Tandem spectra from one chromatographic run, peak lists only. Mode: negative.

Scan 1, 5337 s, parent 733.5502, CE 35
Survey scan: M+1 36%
    645.4649;4
    646.4910;2
    671.8161;1
    673.5696;100
    674.3170;1

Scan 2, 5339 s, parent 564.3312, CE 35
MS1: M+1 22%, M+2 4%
    504.3690;100

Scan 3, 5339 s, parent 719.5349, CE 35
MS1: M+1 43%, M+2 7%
    660.5141;100
    661.5834;25

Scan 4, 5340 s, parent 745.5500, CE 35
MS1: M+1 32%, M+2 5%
    281.3262;5
    282.2338;11
    283.3093;8
    284.2885;2
    480.5601;3
    685.0632;6
    685.6684;100

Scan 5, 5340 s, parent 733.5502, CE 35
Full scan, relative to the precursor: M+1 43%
    645.4907;3
    646.4661;2
    672.5080;10
    673.5838;100
    674.2388;1

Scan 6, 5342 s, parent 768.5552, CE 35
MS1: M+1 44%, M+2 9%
    281.2731;3
    283.2980;42
    305.2789;100
    306.2850;24
    307.3803;4
    462.4446;2
    480.3124;15
    481.4313;3
    502.4611;1
    751.6605;2

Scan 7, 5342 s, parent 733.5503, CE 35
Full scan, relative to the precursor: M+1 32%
    645.4631;7
    646.4779;2
    672.5727;9
    673.5932;100
    674.6547;2

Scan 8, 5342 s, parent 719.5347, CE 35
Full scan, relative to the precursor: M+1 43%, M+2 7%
    659.8492;11
    660.6558;100
    661.5859;32

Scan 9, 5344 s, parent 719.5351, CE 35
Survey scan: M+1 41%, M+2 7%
    659.6068;100

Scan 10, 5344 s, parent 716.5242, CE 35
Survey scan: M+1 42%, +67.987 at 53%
    253.2252;97
    255.2514;42
    281.3056;100
    283.3333;46
    434.3605;2
    452.3239;15
    453.4306;1
    462.4452;2
    478.4249;4
    480.4310;18

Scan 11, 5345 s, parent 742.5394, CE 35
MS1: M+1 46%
    279.3070;15
    281.3181;100
    283.3345;6
    460.3160;2
    478.4307;9
    480.4430;2

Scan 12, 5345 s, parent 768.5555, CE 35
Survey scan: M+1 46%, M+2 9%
    281.2914;1
    283.3046;39
    284.2992;7
    305.2728;100
    306.3090;18
    480.3975;16
    481.4029;3
    502.4161;3
    700.7597;1

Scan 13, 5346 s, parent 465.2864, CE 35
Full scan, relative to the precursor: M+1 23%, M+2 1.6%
    157.0561;7
    175.1313;6
    193.0082;23
    329.3667;9
    347.2284;13
    407.2172;7
    431.3235;6
    447.3609;100
    448.4204;15
    449.4439;29

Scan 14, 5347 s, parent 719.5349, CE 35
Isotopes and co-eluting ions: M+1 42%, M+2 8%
    659.5841;100

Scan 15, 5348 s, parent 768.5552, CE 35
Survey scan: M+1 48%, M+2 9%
    281.1532;3
    283.3215;43
    284.3412;14
    305.2676;100
    306.2998;37
    307.2408;3
    480.3604;21
    481.4619;6
    502.3156;1

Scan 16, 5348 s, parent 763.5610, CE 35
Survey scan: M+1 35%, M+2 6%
    659.5847;100
    703.6804;14

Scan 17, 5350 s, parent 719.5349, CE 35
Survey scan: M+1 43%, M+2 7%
    659.5941;100

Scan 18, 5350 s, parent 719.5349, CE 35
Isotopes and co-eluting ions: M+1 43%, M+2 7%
    659.5598;100
    660.5221;4

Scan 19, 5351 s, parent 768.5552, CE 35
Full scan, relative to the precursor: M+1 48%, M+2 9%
    279.2250;2
    281.2465;3
    283.3148;35
    305.2882;100
    307.2415;5
    331.2288;1
    462.3348;2
    480.3832;16
    502.3112;2
    700.5819;1

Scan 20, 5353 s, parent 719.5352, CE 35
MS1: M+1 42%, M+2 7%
    659.6170;100
    660.5330;2

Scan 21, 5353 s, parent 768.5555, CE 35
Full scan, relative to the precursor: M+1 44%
    283.3379;37
    305.3621;100
    331.0862;1
    462.3992;2
    478.4537;2
    480.3719;14
    700.4130;3
    707.5115;2

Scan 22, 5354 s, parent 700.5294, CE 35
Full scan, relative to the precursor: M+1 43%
    255.2864;1
    279.3358;6
    281.2732;100
    418.3947;6
    436.3558;27
    437.2484;3

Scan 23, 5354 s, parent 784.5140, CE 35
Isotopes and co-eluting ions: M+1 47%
    281.3328;10
    415.2523;6
    417.2557;16
    418.2769;6
    419.3062;8
    435.3298;3
    454.2295;3
    697.4360;100
    698.5079;73
    716.5399;3

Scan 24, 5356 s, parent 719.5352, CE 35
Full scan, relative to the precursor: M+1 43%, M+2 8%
    659.6002;100
    660.6338;4

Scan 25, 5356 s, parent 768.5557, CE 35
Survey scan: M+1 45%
    281.3072;2
    283.3017;39
    303.3013;2
    305.3517;100
    307.3626;4
    480.4570;17
    502.3665;1
    700.4781;2
    707.5130;1

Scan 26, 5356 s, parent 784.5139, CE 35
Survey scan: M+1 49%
    279.3114;3
    281.3263;7
    415.2675;6
    417.3387;15
    419.2844;6
    435.4006;2
    454.2413;3
    696.8186;11
    697.5669;100
    716.5956;3

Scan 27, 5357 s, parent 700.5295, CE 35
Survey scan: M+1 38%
    279.2593;8
    280.3410;6
    281.2931;100
    282.3138;2
    375.4197;1
    418.3955;6
    436.3737;21

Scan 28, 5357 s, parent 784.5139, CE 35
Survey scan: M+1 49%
    279.2861;4
    281.3203;9
    413.2457;2
    415.3460;4
    417.3214;11
    418.2690;6
    419.3554;7
    455.2332;2
    697.4488;100
    698.4490;72

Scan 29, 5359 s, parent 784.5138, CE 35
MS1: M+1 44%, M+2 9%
    279.2878;3
    281.3156;6
    415.3588;4
    417.2606;12
    419.3840;5
    435.2882;4
    437.3611;2
    454.2489;2
    697.4086;100
    716.5809;3

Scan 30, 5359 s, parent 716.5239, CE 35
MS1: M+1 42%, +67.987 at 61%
    253.2657;99
    254.2539;12
    255.2759;39
    281.2680;100
    282.3203;19
    284.3552;7
    452.4319;12
    462.4649;2
    480.3708;19
    481.3965;5

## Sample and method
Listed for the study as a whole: food metagenome, blank sample
Instrument: LTQ-FT (Thermo Fisher Scientific)
This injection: organism: food metagenome; food: Cheeses (processed)
Dataset: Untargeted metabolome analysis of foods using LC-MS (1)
